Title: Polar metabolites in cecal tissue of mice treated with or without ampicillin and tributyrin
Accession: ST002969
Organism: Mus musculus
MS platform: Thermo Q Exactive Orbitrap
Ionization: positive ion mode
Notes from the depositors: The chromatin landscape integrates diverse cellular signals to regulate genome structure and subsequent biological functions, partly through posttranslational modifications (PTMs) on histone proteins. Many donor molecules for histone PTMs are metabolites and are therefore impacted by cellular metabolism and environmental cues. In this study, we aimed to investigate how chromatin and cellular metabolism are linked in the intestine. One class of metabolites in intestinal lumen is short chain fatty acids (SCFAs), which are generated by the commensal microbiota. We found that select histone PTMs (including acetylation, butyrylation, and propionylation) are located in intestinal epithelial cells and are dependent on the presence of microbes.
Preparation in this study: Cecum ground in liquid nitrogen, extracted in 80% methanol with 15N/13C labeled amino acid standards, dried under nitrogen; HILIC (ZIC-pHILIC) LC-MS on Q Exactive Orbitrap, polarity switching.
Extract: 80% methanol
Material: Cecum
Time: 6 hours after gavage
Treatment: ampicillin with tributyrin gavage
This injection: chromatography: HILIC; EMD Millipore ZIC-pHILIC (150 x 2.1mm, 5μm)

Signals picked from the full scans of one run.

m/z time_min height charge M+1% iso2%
102.102 11.52 4.1e5 - - -
164.074 11.52 3.1e5 - - -
160.097 11.52 2.9e5 - - -
60.045 11.52 1.8e5 - - -
84.044 11.52 1.6e5 - - -
114.055 11.52 1.1e5 - - -
178.107 11.52 1.0e5 - - -
87.063 11.52 8.1e4 - - -
57.034 11.52 6.9e4 - - -
497.114 11.53 6.8e4 1 21 9
217.118 11.55 5.3e5 - - -
130.097 11.55 3.9e5 - - -
102.128 11.55 3.6e5 - - -
103.086 11.55 2.7e5 - - -
147.047 11.55 2.2e5 - - -
59.068 11.55 9.3e4 - - -
101.060 11.55 9.1e4 - - -
59.049 11.55 7.7e4 - - -
58.064 11.59 3.7e5 - - -
180.087 11.59 2.4e5 - - -
162.045 11.59 2.3e5 - - -
202.228 11.59 2.2e5 - - -
161.130 11.59 1.9e5 - - -
55.054 11.59 1.4e5 - - -
60.081 11.62 6.6e5 - - -
148.043 11.62 5.0e5 - - -
102.091 11.62 4.0e5 - - -
103.039 11.62 3.4e5 - - -
146.980 11.62 3.3e5 - - -
204.123 11.62 3.0e5 - - -
76.076 11.62 2.1e5 - - -
141.066 11.62 2.0e5 - - -
170.117 11.62 1.6e5 - - -
101.071 11.62 1.2e5 - - -
453.101 11.62 8.4e4 - - -
59.073 11.65 6.4e5 - - -
219.026 11.65 2.4e5 - - -
249.046 11.65 2.4e5 - - -
162.046 11.65 2.4e5 - - -
85.028 11.65 2.4e5 - - -
71.060 11.65 1.5e5 - - -
60.056 11.65 1.5e5 - - -
55.054 11.65 1.2e5 - - -
144.982 11.68 6.5e5 - - -
120.102 11.68 4.4e5 - - -
139.098 11.68 2.1e5 - - -
203.052 11.71 5.8e5 - - -
89.071 11.71 3.4e5 - - -
167.013 11.71 3.2e5 - - -
163.133 11.71 2.5e5 - - -
88.087 11.71 2.2e5 - - -
154.050 11.71 1.8e5 - - -
112.050 11.71 1.6e5 - - -
302.121 11.71 1.5e5 - - -
192.062 11.71 1.5e5 - - -
126.055 11.71 1.3e5 - - -
262.128 11.75 5.8e5 1 15 -
161.092 11.75 2.9e5 - - -
252.049 11.75 2.1e5 - - -
211.105 11.75 2.1e5 - - -
227.079 11.75 2.0e5 - - -
153.033 11.75 1.9e5 - - -
190.090 11.75 1.6e5 - - -
84.081 11.75 1.6e5 - - -
272.113 11.75 1.4e5 - - -
146.165 11.75 1.3e5 - - -
118.122 11.75 1.1e5 - - -
62.060 11.75 1.0e5 - - -
171.077 11.75 9.5e4 - - -
126.091 11.75 9.4e4 - - -
236.073 11.75 8.7e4 - - -
211.069 11.78 2.0e5 - - -
152.036 11.78 1.4e5 - - -
145.049 11.78 1.0e5 - - -
182.093 11.78 9.1e4 - - -
110.008 11.78 8.3e4 - - -
144.102 11.81 2.5e5 - - -
333.169 11.81 1.9e5 - - -
190.127 11.81 1.9e5 - - -
253.122 11.81 1.2e5 - - -
299.124 11.81 1.2e5 - - -
191.103 11.81 1.1e5 - - -
235.080 11.81 1.0e5 - - -
276.048 11.81 8.1e4 - - -
221.092 11.81 7.2e4 - - -
136.062 11.84 6.6e5 - - -
267.109 11.84 6.3e5 1 11 -
88.112 11.84 4.8e5 - - -
172.060 11.84 3.0e5 - - -
162.076 11.84 2.7e5 - - -
208.060 11.84 2.5e5 1 13 -
148.060 11.84 2.1e5 - - -
251.054 11.84 1.8e5 - - -
137.046 11.84 1.8e5 - - -
239.114 11.84 1.5e5 - - -
227.043 11.84 1.4e5 - - -
106.050 11.84 1.3e5 - - -
260.074 11.84 1.3e5 - - -
248.124 11.84 1.2e5 - - -
125.986 11.84 1.2e5 - - -
213.123 11.84 1.2e5 - - -
288.203 11.84 9.0e4 - - -
315.158 11.84 8.4e4 - - -
203.015 11.84 8.2e4 - - -
231.098 11.84 7.9e4 - - -
450.257 11.85 1.6e5 - - -
123.055 11.87 5.2e5 - - -
74.096 11.87 4.2e5 - - -
156.066 11.87 3.5e5 - - -
172.133 11.87 3.4e5 - - -
192.123 11.87 3.3e5 - - -
276.196 11.87 2.9e5 - - -
83.060 11.87 2.7e5 - - -
149.082 11.87 2.3e5 - - -
305.134 11.87 2.0e5 - - -
219.134 11.87 1.9e5 - - -
144.065 11.87 1.5e5 - - -
124.087 11.87 1.3e5 - - -
367.150 11.87 1.3e5 - - -
188.128 11.87 9.7e4 - - -
220.082 11.87 9.1e4 - - -
182.045 11.87 7.7e4 - - -
244.191 11.91 1.0e5 - - -
171.149 11.91 7.7e4 - - -
285.119 11.91 7.3e4 - - -
439.165 11.91 8.7e4 - - -
205.004 11.94 3.2e5 - - -
189.030 11.94 2.2e5 - - -
191.055 11.94 8.0e4 - - -
198.076 11.97 3.2e5 1 11 -
156.102 11.97 1.4e5 - - -
190.118 11.97 1.1e5 - - -
187.071 11.97 1.0e5 - - -
158.117 11.97 9.5e4 - - -
228.196 11.97 9.0e4 - - -
320.074 11.97 7.8e4 - - -
127.086 11.97 7.8e4 - - -
87.063 11.97 7.6e4 - - -
240.142 11.97 7.3e4 - - -
545.202 11.98 8.5e4 1 22 -
205.082 12.00 6.2e5 1 9 -
129.066 12.00 3.3e5 - - -
74.060 12.00 1.9e5 - - -
255.134 12.00 1.4e5 - - -
246.095 12.00 1.3e5 - - -
244.129 12.00 1.2e5 - - -
359.204 12.00 1.1e5 - - -
117.065 12.00 9.9e4 - - -
245.150 12.00 8.2e4 - - -
246.181 12.00 8.0e4 - - -
170.081 12.00 7.8e4 - - -
203.103 12.00 7.7e4 - - -
139.119 12.00 7.6e4 - - -
209.069 12.00 6.8e4 - - -
459.198 12.01 1.5e5 1 25 -
214.091 12.03 5.8e5 - - -
131.118 12.03 4.5e5 - - -
227.064 12.03 1.7e5 - - -
227.114 12.03 1.5e5 - - -
243.038 12.03 1.4e5 - - -
304.100 12.03 1.0e5 - - -
186.076 12.03 8.7e4 - - -
375.235 12.03 7.5e4 - - -
250.165 12.03 7.4e4 - - -
260.197 12.03 7.2e4 - - -
397.165 12.03 7.1e4 - - -
463.133 12.04 2.8e5 1 19 6
546.177 12.04 1.3e5 1 30 -
825.674 12.04 1.1e5 - - -
543.241 12.04 6.8e4 1 26 -
87.044 12.07 6.8e5 - - -
221.042 12.07 6.4e5 1 7 -
251.124 12.07 2.4e5 - - -
129.055 12.07 2.2e5 - - -
201.087 12.07 2.1e5 - - -
56.050 12.07 1.5e5 - - -
147.065 12.07 1.3e5 - - -
119.083 12.07 1.0e5 - - -
422.250 12.07 9.2e4 - - -
135.084 12.07 8.7e4 - - -
161.128 12.07 8.6e4 - - -
89.079 12.07 8.5e4 - - -
228.098 12.07 7.6e4 - - -
111.044 12.07 7.4e4 - - -
447.159 12.07 2.9e5 1 17 -
825.424 12.07 1.2e5 1 12 -
548.269 12.07 1.1e5 1 24 -
570.251 12.07 8.3e4 1 21 -
72.977 12.10 2.9e5 - - -
281.107 12.10 2.8e5 - - -
131.081 12.10 2.7e5 - - -
64.016 12.10 2.1e5 - - -
202.107 12.10 1.9e5 - - -
395.133 12.10 1.8e5 - - -
147.044 12.10 1.8e5 - - -
165.076 12.10 1.7e5 - - -
411.107 12.10 1.5e5 - - -
91.054 12.10 1.0e5 - - -
265.131 12.10 7.4e4 - - -
579.217 12.11 1.3e5 1 30 6
